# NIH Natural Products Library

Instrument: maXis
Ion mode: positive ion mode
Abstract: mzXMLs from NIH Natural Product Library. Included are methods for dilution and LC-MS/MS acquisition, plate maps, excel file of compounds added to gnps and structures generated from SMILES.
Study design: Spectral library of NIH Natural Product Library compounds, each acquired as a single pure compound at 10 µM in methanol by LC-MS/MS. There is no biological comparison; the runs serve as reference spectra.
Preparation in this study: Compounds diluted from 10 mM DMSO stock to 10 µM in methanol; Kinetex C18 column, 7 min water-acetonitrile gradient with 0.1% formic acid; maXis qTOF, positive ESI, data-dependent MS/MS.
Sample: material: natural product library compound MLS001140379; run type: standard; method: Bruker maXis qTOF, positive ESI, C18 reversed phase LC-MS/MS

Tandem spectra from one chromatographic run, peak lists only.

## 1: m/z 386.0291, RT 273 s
MEDIUM, 8 to 33%: 98.9432 112.0733 272.1290 163.0407. STRONG, over 33%: 142.0827 215.0680 229.0785 170.0814 128.0698 257.0817 327.1599 330.1835 186.0655 130.0813.

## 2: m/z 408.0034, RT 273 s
MEDIUM, 8 to 33%: 136.0616 265.0871 273.1017 133.1312 159.0928 121.0783 142.0742 146.0227 232.0717 108.0648 121.1003. STRONG, over 33%: 135.0556 107.0602 353.1095.

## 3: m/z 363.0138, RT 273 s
MEDIUM, 8 to 33%: 193.0698 164.0716 279.0831 234.0563 165.0494 220.0405 232.0959 180.9885 149.0492 348.0992 195.0156 244.0990. STRONG, over 33%: 278.0839 192.0657.

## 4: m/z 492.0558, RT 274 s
MEDIUM, 8 to 33%: 146.0570 159.0904 119.0630 188.0678 148.0572 130.0634 189.0758 196.1652 227.8403. STRONG, over 33%: 175.0492 147.0532 260.1365 298.1524 204.0729.

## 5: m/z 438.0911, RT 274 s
WEAK, up to 8%: 339.1917 160.0918 219.1119 103.0546 121.0817 132.0472 161.0948 180.8787 257.1418. MEDIUM, 8 to 33%: 120.0810 148.0752 192.1180. STRONG, over 33%: 191.1169 338.1870.

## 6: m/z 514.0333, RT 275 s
MEDIUM, 8 to 33%: 112.0866 352.9568 119.0632 387.1412 210.0509 248.1559 327.1411 366.1472 410.0262 209.0622. STRONG, over 33%: 328.1265 227.0764 282.1197 329.1290.

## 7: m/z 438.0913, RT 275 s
WEAK, up to 8%: 121.0840 217.0944 103.0539 131.0512 339.1867 149.0787 253.1376 380.2529. MEDIUM, 8 to 33%: 148.0761 338.1853 192.1215 219.1102. STRONG, over 33%: 191.1177 120.0814.

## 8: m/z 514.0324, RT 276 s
MEDIUM, 8 to 33%: 227.0784 366.1441 259.0780 424.7989 282.1221 210.0421 223.1157 228.0779 266.1347 121.0172 132.0783 228.9355 187.0607. STRONG, over 33%: 328.1268.

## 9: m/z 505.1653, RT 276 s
MEDIUM, 8 to 33%: 293.0930 146.0229 163.0432 266.0924 139.0751 155.0125 223.9400 339.0123 365.3434 163.0663 322.0398 266.1477 457.1296. STRONG, over 33%: 265.0968.

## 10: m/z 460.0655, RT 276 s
WEAK, up to 8%: 333.1489 241.0932 258.9915 334.7237 356.7442 206.0232 147.1264 288.8201 129.0638 211.0962. MEDIUM, 8 to 33%: 361.1690 362.1666 269.1115. STRONG, over 33%: 360.1678.

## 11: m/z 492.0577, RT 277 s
MEDIUM, 8 to 33%: 298.1550 261.1408 204.0745 188.0672 148.0589 121.0755 119.0603 130.0639 170.0595 159.0908 185.0689. STRONG, over 33%: 147.0552 260.1385 175.0489.

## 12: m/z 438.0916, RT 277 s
WEAK, up to 8%: 219.1111 149.0734 121.0842 193.1194 340.1918 103.0544. MEDIUM, 8 to 33%: 120.0800 338.1840 148.0753 192.1196 339.1907. STRONG, over 33%: 191.1172.

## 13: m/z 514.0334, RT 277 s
MEDIUM, 8 to 33%: 282.1215 329.1269 181.0685 333.0724 111.9582 210.0601 341.0858 210.0441 228.0659 95.0234 256.7350. STRONG, over 33%: 328.1247 227.0797 215.0428.

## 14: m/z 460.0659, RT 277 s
WEAK, up to 8%: 251.9295 321.6647 245.0213 124.0606 148.8138 211.0383 183.8272 241.0931 274.0994. MEDIUM, 8 to 33%: 361.1707 269.1062 270.1367 362.1676. STRONG, over 33%: 360.1662.

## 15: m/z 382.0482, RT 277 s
MEDIUM, 8 to 33%: 195.0046 160.0709 130.0923 160.9863 121.0828 190.0614 103.0557 310.0595 132.0885 203.0089 321.1640. STRONG, over 33%: 191.1170 148.0796 120.0803.

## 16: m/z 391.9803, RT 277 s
MEDIUM, 8 to 33%: 190.0229 144.0764 266.0729 280.0960 324.0904 267.0933 213.0845 307.0285 121.0237 205.0843 308.0509. STRONG, over 33%: 95.0129 299.0896 189.0734.

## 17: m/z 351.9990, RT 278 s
MEDIUM, 8 to 33%: 177.0546 147.0433 131.0487 148.0755 159.0432 176.0466 105.0716 103.0552 106.0648 190.0596. STRONG, over 33%: 189.0540 161.0587 148.0510 134.0596.

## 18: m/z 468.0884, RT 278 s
WEAK, up to 8%: 370.1945 392.8484 288.8809 326.2068 243.1246 137.0639 286.8110 189.1214 349.1831 300.0692 263.9151. MEDIUM, 8 to 33%: 369.1984 271.1394. STRONG, over 33%: 368.1920.

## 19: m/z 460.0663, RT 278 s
MEDIUM, 8 to 33%: 361.1745 385.0687 339.1990 270.1138 213.9861 264.0736 294.0183 374.0876 360.0481 266.9079 129.0414 292.0695. STRONG, over 33%: 360.1683 269.1235.

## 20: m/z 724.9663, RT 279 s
WEAK, up to 8%: 447.5376 426.9385 472.0838 352.1087. MEDIUM, 8 to 33%: 375.0995 380.1013 250.0817 537.4783 300.1553 368.1895 128.9823 359.1800 553.0282. STRONG, over 33%: 374.0977.

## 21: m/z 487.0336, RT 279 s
MEDIUM, 8 to 33%: 175.0510 295.1302 203.0689 120.0809 223.1177 119.0623 185.8675 101.0029 128.0531 176.0502. STRONG, over 33%: 202.0602 147.0544 294.1251 146.0616.

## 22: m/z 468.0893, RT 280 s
WEAK, up to 8%: 271.1402 291.9403 342.1968 239.0979 304.8389 368.1098 272.1391 368.3753 130.0605 95.0564 131.0042. MEDIUM, 8 to 33%: 369.1958 350.1849. STRONG, over 33%: 368.1933.

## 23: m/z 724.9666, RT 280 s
MEDIUM, 8 to 33%: 217.1244 210.2440 328.8616 283.0685 372.2806 380.0952 477.0396 609.1453 230.0993 338.1845 374.1475 565.8419. STRONG, over 33%: 374.0989 375.0998.

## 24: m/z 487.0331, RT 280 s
MEDIUM, 8 to 33%: 128.0451 233.1206 148.0590 293.1216 119.0655 146.0639 202.1054. STRONG, over 33%: 202.0600 147.0547 175.0477 294.1241 203.0634 120.0790 277.0985.

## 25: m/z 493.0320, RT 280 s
MEDIUM, 8 to 33%: 230.1005 186.0518. STRONG, over 33%: 146.0589 245.1166 175.0837 147.0580 162.0524 204.0667 217.0821 189.0997 219.0966 205.0673 273.1163 173.0929.

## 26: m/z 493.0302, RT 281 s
STRONG, over 33%: 146.0595 245.1183 173.0854 147.0696 204.0658 217.0885 202.0995 246.1236 175.0840 176.0804 140.0665 158.0578 447.1904 186.0930.

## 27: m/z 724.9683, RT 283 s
WEAK, up to 8%: 372.1004 107.9699 352.1296 290.0727 334.6906 156.2041 368.7749 211.9151 190.0915 203.0457. MEDIUM, 8 to 33%: 375.1013 376.1074 380.0973. STRONG, over 33%: 374.0987.

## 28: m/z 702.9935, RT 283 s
WEAK, up to 8%: 161.0587 176.0462 148.0741 177.0751 177.0588 175.0396 218.0528 136.0799 134.0599. MEDIUM, 8 to 33%: 353.1193 190.0560 217.0491. STRONG, over 33%: 352.1169 189.0535.

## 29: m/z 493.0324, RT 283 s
STRONG, over 33%: 204.0674 219.1014 146.0608 162.0578 140.0652 173.0961 188.0635 225.0461 286.0933 214.9962 161.1380 174.0826 249.0252 129.9266.

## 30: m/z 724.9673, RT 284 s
WEAK, up to 8%: 160.8348 299.9381 466.2510. MEDIUM, 8 to 33%: 375.1014 326.9837 373.8104 497.5471 372.0732 470.4635 327.7543 338.0234 371.1025 642.3094. STRONG, over 33%: 374.0979.
